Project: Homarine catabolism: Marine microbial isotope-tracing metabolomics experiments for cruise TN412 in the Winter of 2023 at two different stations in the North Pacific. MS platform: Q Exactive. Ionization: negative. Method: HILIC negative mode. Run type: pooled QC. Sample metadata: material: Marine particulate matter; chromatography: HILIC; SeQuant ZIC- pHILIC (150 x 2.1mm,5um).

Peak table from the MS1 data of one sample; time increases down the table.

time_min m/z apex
14.04 133.059 5.9e4
14.04 200.094 5.7e4
14.04 184.062 5.6e4
14.04 173.977 4.7e4
14.04 146.054 4.4e4
14.04 203.093 4.0e4
14.04 258.944 3.7e4
14.05 119.024 1.0e5
14.05 94.029 7.3e4
14.05 164.082 6.0e4
14.05 204.088 4.9e4
14.07 142.962 4.5e4
14.07 257.921 4.0e4
14.08 112.039 4.0e4
14.08 158.071 3.9e4
14.10 61.005 5.5e4
14.10 87.019 4.4e4
14.10 157.011 3.7e4
14.13 135.944 1.5e5
14.14 61.002 2.5e5
14.14 211.912 5.2e4
14.14 145.013 4.2e4
14.14 212.240 4.0e4
14.14 158.046 3.8e4
14.14 84.027 3.7e4
14.16 201.078 5.1e4
14.16 149.962 3.8e4
14.21 205.159 7.6e4
14.21 138.019 6.8e4
14.21 76.987 6.3e4
14.25 100.984 1.7e5
14.25 80.011 8.2e4
14.25 122.966 5.1e4
14.25 246.930 4.7e4
14.27 75.993 2.6e5
14.27 157.011 3.9e4
14.28 245.914 3.8e4
14.30 76.987 1.1e5
14.30 169.097 3.9e4
14.31 92.024 4.1e5
14.31 61.017 4.1e5
14.31 66.008 2.3e5
14.31 124.050 1.9e5
14.31 108.019 1.4e5
14.31 214.081 1.0e5
14.31 100.039 7.1e4
14.31 138.030 5.7e4
14.31 160.062 5.0e4
14.31 241.012 4.7e4
14.31 115.014 4.5e4
14.31 212.236 4.4e4
14.31 117.045 4.1e4
14.31 149.054 3.9e4
14.31 129.030 3.8e4
14.33 135.944 1.2e5
14.33 135.030 5.4e4
14.33 280.906 4.3e4
14.33 257.948 3.9e4
14.35 212.017 3.8e4
14.36 150.030 5.1e4
14.36 171.138 4.6e4
14.38 191.975 7.2e4
14.38 208.950 4.1e4
14.39 152.046 6.4e4
14.39 94.003 6.0e4
14.39 184.062 5.9e4
14.39 141.965 4.3e4
14.39 147.030 3.7e4
14.41 163.062 2.6e5
14.41 146.035 8.5e4
14.41 202.073 6.8e4
14.41 115.029 5.2e4
14.41 265.910 5.0e4
14.41 183.067 4.6e4
14.41 110.024 4.5e4
14.41 158.035 4.0e4
14.42 96.008 5.8e4
14.44 214.933 4.9e4
14.45 76.990 3.2e5
14.45 190.974 1.8e5
14.45 116.939 9.0e4
14.45 272.924 5.5e4
14.45 61.037 4.8e4
14.45 193.073 4.2e4
14.47 206.952 1.0e5
14.47 203.093 5.5e4
14.47 61.004 4.8e4
14.47 162.078 4.8e4
14.47 155.035 4.1e4
14.49 211.912 4.9e4
14.50 191.093 4.7e4
14.50 115.050 4.1e4
14.53 122.035 2.8e5
14.53 190.073 7.5e4
14.53 108.039 6.9e4
14.53 107.037 5.7e4
14.53 188.057 5.0e4
14.53 174.078 4.6e4
14.53 112.039 4.4e4
14.53 158.071 4.2e4
14.55 94.963 3.6e4
14.56 133.984 1.4e5
14.58 111.019 9.6e4
14.59 136.051 3.0e5
14.59 148.961 2.2e5
14.59 76.987 1.3e5
14.59 177.077 9.6e4
14.59 256.947 7.5e4
14.59 166.061 7.3e4
14.59 108.056 7.3e4
14.59 113.034 6.9e4
14.59 164.046 6.8e4
14.59 127.050 5.4e4
14.59 84.019 5.3e4
14.61 61.027 7.3e4
14.61 123.019 5.5e4
14.61 178.061 4.6e4
14.61 259.023 3.8e4
14.63 191.057 4.6e4
14.67 208.950 3.6e4
14.70 174.940 4.6e4
14.73 189.078 1.2e5
14.73 158.046 4.9e4
14.75 168.980 8.0e4
14.77 244.925 4.1e4
14.78 134.981 1.5e5
14.78 103.998 1.0e5
14.78 112.998 4.8e4
14.80 97.040 1.7e5
14.80 99.019 1.6e5
14.80 69.008 1.5e5
14.80 67.029 1.4e5
14.80 125.035 1.2e5
14.80 96.056 1.1e5
14.80 137.035 1.0e5
14.80 104.024 9.8e4
14.80 114.019 8.6e4
14.80 134.071 8.2e4
14.80 192.972 7.5e4
14.80 161.082 7.4e4
14.80 76.003 7.1e4
14.80 98.035 6.9e4
14.80 139.050 5.9e4
14.80 135.030 5.8e4
14.80 174.974 4.9e4
14.80 178.061 4.8e4
14.80 117.045 4.8e4
14.80 115.014 4.0e4
14.80 151.062 3.7e4
14.80 146.054 3.7e4
14.81 107.024 2.4e5
14.81 143.107 1.2e5
14.81 160.051 8.4e4
14.81 92.032 5.9e4
14.81 188.057 5.5e4
14.81 135.067 4.7e4
14.81 212.132 3.9e4
14.83 142.040 4.1e4
14.83 122.071 3.8e4
14.84 176.932 1.1e5
14.86 200.986 1.6e5
14.86 61.004 5.9e4
14.87 162.066 1.5e5
14.87 214.081 1.4e5
14.87 61.036 7.9e4
14.89 157.015 3.6e5
14.89 137.940 3.2e5
14.89 91.021 2.2e5
14.89 255.233 1.9e5
14.89 101.060 1.5e5
14.95 218.893 3.7e5
15.01 97.029 2.9e5
15.03 124.070 3.7e5
15.04 73.028 3.7e5
15.10 218.893 3.8e5
15.13 158.007 3.2e5
15.16 115.075 4.0e5
15.18 147.067 3.6e5
15.18 97.965 2.4e5
15.19 74.024 3.0e5
15.19 101.060 2.4e5
15.19 215.074 2.4e5
15.19 217.897 2.2e5
15.21 138.937 3.4e5
15.23 75.008 2.5e5
15.26 121.028 1.3e5
15.27 214.079 1.4e5
15.27 87.008 1.2e5
15.29 93.033 3.2e5
15.29 69.008 2.4e5
15.29 255.233 2.0e5
15.31 65.997 3.8e5
15.31 124.051 3.6e5
15.31 108.019 3.5e5
15.31 150.066 3.4e5
15.31 111.055 3.4e5
15.31 86.024 3.4e5
15.31 121.040 2.8e5
15.31 97.040 2.7e5
15.31 149.046 2.4e5
